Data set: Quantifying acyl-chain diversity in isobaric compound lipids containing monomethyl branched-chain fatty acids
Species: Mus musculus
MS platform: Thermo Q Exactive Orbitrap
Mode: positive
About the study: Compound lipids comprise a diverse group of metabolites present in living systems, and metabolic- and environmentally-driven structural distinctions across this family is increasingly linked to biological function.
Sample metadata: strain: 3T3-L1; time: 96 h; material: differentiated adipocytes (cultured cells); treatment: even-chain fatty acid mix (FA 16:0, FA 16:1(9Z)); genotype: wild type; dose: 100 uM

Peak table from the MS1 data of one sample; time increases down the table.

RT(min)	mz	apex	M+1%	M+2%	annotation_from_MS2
24.72	1680.430	4.7e6	120	75
24.72	867.682	4.6e6	55	28
24.73	575.503	2.9e7	43	8
24.76	882.754	4.9e6	70	-	C56H100NO6+
24.76	906.840	4.3e6	34	-
24.77	890.816	4.1e7	65	20
24.77	547.472	3.8e7	40	-	C35H63O4+
24.77	825.692	3.7e7	-	-
24.77	876.799	2.3e7	61	-
24.77	904.831	2.1e7	-	-
24.77	827.698	5.9e6	25	-
24.79	820.739	2.9e9	57	18	TG 48:2, C51H94O6 [M+NH4]+
24.80	803.711	5.4e6	54	-	C51H94O6 [M+H]+
24.80	841.667	4.5e6	48	-
24.82	549.487	7.5e7	38	8	C35H65O4+
24.82	1629.401	4.1e6	70	-
24.83	826.696	1.9e7	-	-
24.83	523.472	1.6e7	37	6	C33H63O4+
24.83	521.456	1.6e7	38	-	C33H61O4+
24.83	820.674	1.5e7	55	-
24.83	535.471	4.8e6	-	-	C34H63O4+
24.84	794.723	1.0e9	57	15
24.84	865.802	1.2e7	-	-
24.84	905.835	1.1e7	-	-
24.87	794.784	4.5e6	-	-
24.89	768.707	1.2e8	50	15
24.89	872.769	8.6e7	61	-
24.89	864.800	2.0e7	-	-
24.89	858.754	1.6e7	62	-	TG 51:4, C54H96O6 [M+NH4]+
24.89	878.815	1.1e7	54	22
24.89	896.769	7.9e6	-	-
24.89	866.809	4.1e6	-	-
24.90	850.777	1.5e7	50	-
24.90	799.678	1.1e7	63	16
24.90	838.783	4.2e6	63	-
24.94	806.723	1.2e7	60	-
24.94	818.724	9.5e6	64	-
24.94	870.752	6.6e6	70	-
24.94	792.708	5.7e6	59	-
24.97	877.727	5.0e6	54	19
24.99	910.785	1.0e7	58	25	C58H100O6 [M+NH4]+
25.00	884.769	2.5e7	63	-	TG 53:5, C56H98O6 [M+NH4]+
25.00	478.389	7.8e6	30	-
25.00	464.373	4.1e6	-	-
25.03	818.724	1.4e7	60	-
25.03	792.707	8.4e6	48	-
25.06	860.769	5.6e8	62	22	TG 51:3, C54H98O6 [M+NH4]+
25.06	865.724	2.4e7	58	18
25.06	930.848	1.8e7	65	25
25.06	922.785	1.5e7	62	-
25.06	888.801	1.4e7	58	-
25.06	944.863	9.9e6	66	26
25.07	589.518	4.3e6	50	12	C38H69O4+
25.09	575.503	8.3e6	42	-
25.10	904.831	3.4e7	67	24
25.10	839.708	3.1e7	61	19
25.10	890.816	2.2e7	60	-
25.10	918.847	1.7e7	68	24
25.11	561.487	1.1e7	41	-	C36H65O4+
25.11	806.723	8.4e6	-	-	TG 47:2, C50H92O6 [M+NH4]+
25.11	792.707	6.2e6	43	-
25.13	834.754	1.7e9	59	19	TG 49:2, C52H96O6 [M+NH4]+
25.13	896.769	1.8e7	58	-	TG 54:6, C57H98O6 [M+NH4]+
25.13	818.725	1.1e7	53	-
25.14	563.503	2.2e7	40	7	C36H67O4+
25.16	549.487	3.0e7	35	7	C35H65O4+
25.17	535.471	2.9e7	38	-	C34H63O4+
25.18	808.739	1.5e9	56	17
25.18	813.693	2.4e7	57	17
25.18	537.488	2.0e7	36	8
25.20	872.769	4.9e7	60	-
25.20	878.816	4.0e7	57	19
25.20	864.800	2.2e7	57	26
25.20	892.831	1.9e7	67	21
25.21	782.723	2.1e8	53	16	TG 45:0, C48H92O6 [M+NH4]+
25.21	886.784	1.7e7	63	-	TG 53:4, C56H100O6 [M+NH4]+
25.21	808.802	5.6e6	61	-
25.21	523.472	5.5e6	35	-	C33H63O4+
25.21	509.456	4.4e6	38	-	C32H61O4+
25.23	1604.399	4.2e6	110	74
25.26	852.799	8.5e6	47	16
25.33	391.284	3.9e7	27	-
25.33	924.801	1.9e7	67	27	TG 56:6, C59H102O6 [M+NH4]+
25.33	279.159	5.1e6	20	-	C16H23O4+
25.33	464.373	4.7e6	30	-
25.34	478.388	8.4e6	29	-
25.34	827.709	4.6e6	-	-
25.34	903.742	4.1e6	60	26
25.35	898.785	4.7e7	67	-
25.37	820.738	1.2e8	55	-
25.37	818.723	4.1e7	58	-
25.37	794.723	3.7e7	51	-
25.37	847.757	3.0e7	-	-
25.37	806.723	2.5e7	53	-
25.37	792.707	2.3e7	51	-
25.37	832.738	1.5e7	53	-
25.37	663.453	4.2e6	-	-
25.40	874.785	7.9e8	62	21
25.40	879.740	3.5e7	58	17
25.40	944.863	2.4e7	62	23
